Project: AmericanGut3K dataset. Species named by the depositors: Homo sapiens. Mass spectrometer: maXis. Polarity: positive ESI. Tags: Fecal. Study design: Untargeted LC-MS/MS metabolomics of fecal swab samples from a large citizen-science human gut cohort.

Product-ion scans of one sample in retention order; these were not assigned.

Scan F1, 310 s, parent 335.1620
m/z | Intensität [%]
----- | -----
80.9456 | 6
113.0934 | 7
128.9423 | 8
216.0899 | 8
235.1213 | 11
249.1274 | 8
250.9317 | 6
251.1384 | 9
277.1640 | 6
296.9077 | 13
303.1801 | 6
308.0903 | 9
323.0094 | 7
335.1659 | 100

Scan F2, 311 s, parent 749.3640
m/z | Intensität [%]
----- | -----
187.1550 | 5
335.1618 | 7
336.0603 | 6
336.1207 | 100
337.0616 | 11
337.1394 | 6
437.1911 | 63
438.1521 | 6
438.1957 | 16
491.3008 | 5
626.9814 | 5
701.9921 | 5
719.4131 | 6
731.4310 | 5

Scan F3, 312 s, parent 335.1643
m/z | Intensität [%]
----- | -----
165.1606 | 12
193.0265 | 9
231.1206 | 12
243.9129 | 11
246.8565 | 9
251.1148 | 10
279.2262 | 14
308.0911 | 12
331.2156 | 11
332.9567 | 11
333.1129 | 14
333.1372 | 12
333.2066 | 16
335.1593 | 100

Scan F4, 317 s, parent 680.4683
m/z | Intensität [%]
----- | -----
216.9843 | 4
321.2092 | 4
332.0161 | 5
336.0929 | 5
368.9883 | 4
382.2390 | 5
414.1576 | 5
437.7375 | 5
504.7823 | 5
521.3857 | 5
559.7755 | 6
662.9982 | 4
677.5201 | 7
680.4680 | 100

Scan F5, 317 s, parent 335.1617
m/z | Intensität [%]
----- | -----
87.0795 | 12
98.9772 | 10
144.8640 | 12
162.9363 | 15
187.0308 | 9
193.1601 | 8
196.9432 | 10
227.2013 | 25
230.8114 | 16
236.8782 | 14
248.9673 | 16
282.8791 | 11
308.0931 | 13
335.1617 | 100

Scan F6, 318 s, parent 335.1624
m/z | Intensität [%]
----- | -----
109.1003 | 3
133.0799 | 2
173.0602 | 2
203.1487 | 2
208.9270 | 2
214.8632 | 2
250.9462 | 2
265.1314 | 1
279.2326 | 2
293.0163 | 2
294.0833 | 3
298.1913 | 1
314.8277 | 2
335.1627 | 100

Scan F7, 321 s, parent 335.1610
m/z | Intensität [%]
----- | -----
133.0863 | 4
140.1218 | 4
141.0556 | 4
151.0637 | 3
217.1383 | 3
252.1474 | 2
265.1331 | 3
268.9319 | 3
270.9236 | 4
292.2641 | 2
298.9214 | 4
318.8599 | 3
333.1498 | 5
335.1636 | 100

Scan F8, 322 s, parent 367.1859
m/z | Intensität [%]
----- | -----
111.0052 | 8
121.0201 | 10
141.0707 | 9
261.9069 | 10
272.2520 | 7
280.8485 | 9
291.1974 | 7
311.1393 | 6
342.0850 | 7
345.0247 | 10
345.2102 | 9
361.1645 | 11
362.1579 | 8
367.1845 | 100

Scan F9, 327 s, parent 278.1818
m/z | Intensität [%]
----- | -----
81.0671 | 48
83.0851 | 46
91.0548 | 38
105.0735 | 100
137.9666 | 44
149.0609 | 44
178.0758 | 46
204.0943 | 41
216.0895 | 40
220.0210 | 43
233.1343 | 49
234.1450 | 49
253.9782 | 44
260.9239 | 41

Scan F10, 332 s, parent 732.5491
m/z | Intensität [%]
----- | -----
117.0919 | 41
164.9301 | 8
175.1290 | 17
288.1763 | 10
291.2215 | 11
349.2627 | 11
350.2711 | 8
371.2030 | 10
375.2170 | 8
527.8820 | 10
671.6394 | 8
688.9780 | 14
715.5094 | 16
732.5511 | 100

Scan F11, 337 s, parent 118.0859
m/z | Intensität [%]
----- | -----
115.0547 | 3
118.0855 | 100

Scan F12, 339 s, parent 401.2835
m/z | Intensität [%]
----- | -----
91.0613 | 10
133.0281 | 6
151.1119 | 7
163.0698 | 10
183.1203 | 9
210.9274 | 7
287.1539 | 10
292.9593 | 12
336.9889 | 6
339.1792 | 12
347.1706 | 8
355.1259 | 6
399.1088 | 7
401.2874 | 100

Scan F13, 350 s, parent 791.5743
m/z | Intensität [%]
----- | -----
115.0761 | 46
117.0903 | 31
128.9513 | 24
175.1307 | 100
203.0212 | 29
375.1016 | 24
419.0159 | 39
434.9657 | 35
579.1343 | 32
619.3573 | 30
685.0352 | 26
729.9116 | 22
774.5892 | 30
787.8471 | 25

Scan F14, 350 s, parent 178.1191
m/z | Intensität [%]
----- | -----
91.0540 | 84
119.0510 | 100
142.0743 | 66
149.0135 | 42
166.9599 | 79

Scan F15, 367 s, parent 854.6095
m/z | Intensität [%]
----- | -----
183.1160 | 59
210.1099 | 100
299.1694 | 71
326.9918 | 74
333.1925 | 74
349.0911 | 62
397.0168 | 79
446.8418 | 74
524.3840 | 71
550.0267 | 100
686.2905 | 59
690.9977 | 65
774.9574 | 65
805.8539 | 62

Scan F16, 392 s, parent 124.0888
m/z | Intensität [%]
----- | -----
100.0027 | 6
124.0865 | 100

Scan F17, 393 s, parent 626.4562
m/z | Intensität [%]
----- | -----
133.0869 | 7
247.9356 | 8
274.9361 | 6
290.9208 | 6
300.2586 | 7
327.2198 | 7
413.1698 | 8
517.1656 | 8
540.0184 | 9
541.0021 | 21
559.0037 | 8
622.8865 | 6
623.0357 | 100
624.0291 | 48

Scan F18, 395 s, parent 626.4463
m/z | Intensität [%]
----- | -----
246.9138 | 8
283.9075 | 6
291.9368 | 9
338.9458 | 9
349.9608 | 7
456.9763 | 7
479.0041 | 8
540.9949 | 8
560.0056 | 9
622.0176 | 12
622.9776 | 12
623.0330 | 100
624.0323 | 40
626.4402 | 8

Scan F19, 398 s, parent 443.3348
m/z | Intensität [%]
----- | -----
82.9447 | 17
115.0369 | 10
142.9429 | 7
163.1142 | 9
192.9484 | 8
299.1420 | 8
329.2133 | 7
356.8017 | 8
377.1335 | 6
381.3174 | 8
398.8633 | 8
406.0324 | 8
441.2133 | 7
443.3380 | 100

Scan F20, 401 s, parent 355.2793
m/z | Intensität [%]
----- | -----
75.0280 | 7
85.0465 | 9
99.0618 | 6
131.0878 | 9
141.1129 | 11
147.0872 | 11
196.1233 | 11
253.1205 | 7
263.0736 | 10
293.1678 | 9
331.3013 | 32
349.3098 | 10
353.2837 | 10
355.2824 | 100

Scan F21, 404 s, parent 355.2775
m/z | Intensität [%]
----- | -----
77.0051 | 7
86.0509 | 7
99.0612 | 5
125.1340 | 8
132.9879 | 5
147.0812 | 5
235.1161 | 6
250.9671 | 6
313.2664 | 5
313.2930 | 11
321.0107 | 6
331.2990 | 22
332.3055 | 6
355.2805 | 100

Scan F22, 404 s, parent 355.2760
m/z | Intensität [%]
----- | -----
89.0581 | 20
93.0332 | 16
117.0758 | 27
129.0717 | 13
147.0484 | 22
164.9316 | 13
177.0280 | 14
238.2031 | 26
240.1492 | 13
245.1316 | 15
313.2866 | 40
331.3024 | 100
338.2903 | 21
349.3155 | 14

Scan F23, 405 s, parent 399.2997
m/z | Intensität [%]
----- | -----
80.9469 | 79
175.0938 | 68
189.1309 | 68
193.1920 | 68
199.0755 | 63
242.0467 | 58
268.8706 | 71
312.2434 | 58
315.8756 | 58
319.2032 | 100
328.1728 | 50
380.3294 | 79
394.4179 | 42
397.3231 | 45

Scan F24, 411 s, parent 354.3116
m/z | Intensität [%]
----- | -----
77.0051 | 8
95.0178 | 11
127.0950 | 10
131.0926 | 18
153.1055 | 9
250.9536 | 10
253.0290 | 10
313.2837 | 21
331.3043 | 100
332.3083 | 12
333.2978 | 8
335.2477 | 11
349.3167 | 11
352.3521 | 9

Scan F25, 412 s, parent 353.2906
m/z | Intensität [%]
----- | -----
75.0249 | 22
82.9486 | 17
89.0564 | 20
90.0626 | 15
129.0522 | 22
141.1664 | 20
170.1143 | 16
202.1152 | 16
251.0479 | 15
313.2869 | 31
314.2891 | 26
331.3012 | 100
334.2999 | 16
351.2209 | 19

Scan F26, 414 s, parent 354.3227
m/z | Intensität [%]
----- | -----
80.9471 | 28
95.0166 | 60
113.0219 | 21
131.0884 | 26
135.0842 | 21
147.0799 | 50
175.1458 | 19
304.2631 | 24
316.0973 | 26
331.0661 | 20
331.2714 | 34
331.3042 | 100
350.3153 | 25
352.3539 | 28

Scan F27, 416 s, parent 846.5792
m/z | Intensität [%]
----- | -----
87.0435 | 49
88.0494 | 12
107.9682 | 10
204.1300 | 10
205.1235 | 8
269.0761 | 9
277.1401 | 11
327.1111 | 9
345.7812 | 8
452.9662 | 7
726.4454 | 7
778.9600 | 8
826.3000 | 8
846.5759 | 100

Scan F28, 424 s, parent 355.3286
m/z | Intensität [%]
----- | -----
79.0165 | 8
79.0523 | 8
80.0242 | 9
83.0872 | 18
99.1209 | 9
121.1030 | 9
135.0850 | 8
197.0944 | 8
313.2977 | 12
330.8892 | 8
331.3035 | 100
332.2957 | 18
338.3410 | 75
350.3106 | 12

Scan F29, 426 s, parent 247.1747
m/z | Intensität [%]
----- | -----
124.0687 | 14
124.0883 | 100
148.0822 | 10
206.1412 | 5
218.0633 | 6
221.1520 | 21

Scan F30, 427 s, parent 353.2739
m/z | Intensität [%]
----- | -----
77.0044 | 11
93.0341 | 20
95.0145 | 12
113.0778 | 10
115.0581 | 15
121.0295 | 10
149.0898 | 11
230.1436 | 11
293.7839 | 10
313.2884 | 11
331.3036 | 100
336.9490 | 12
349.3088 | 10
353.2731 | 23
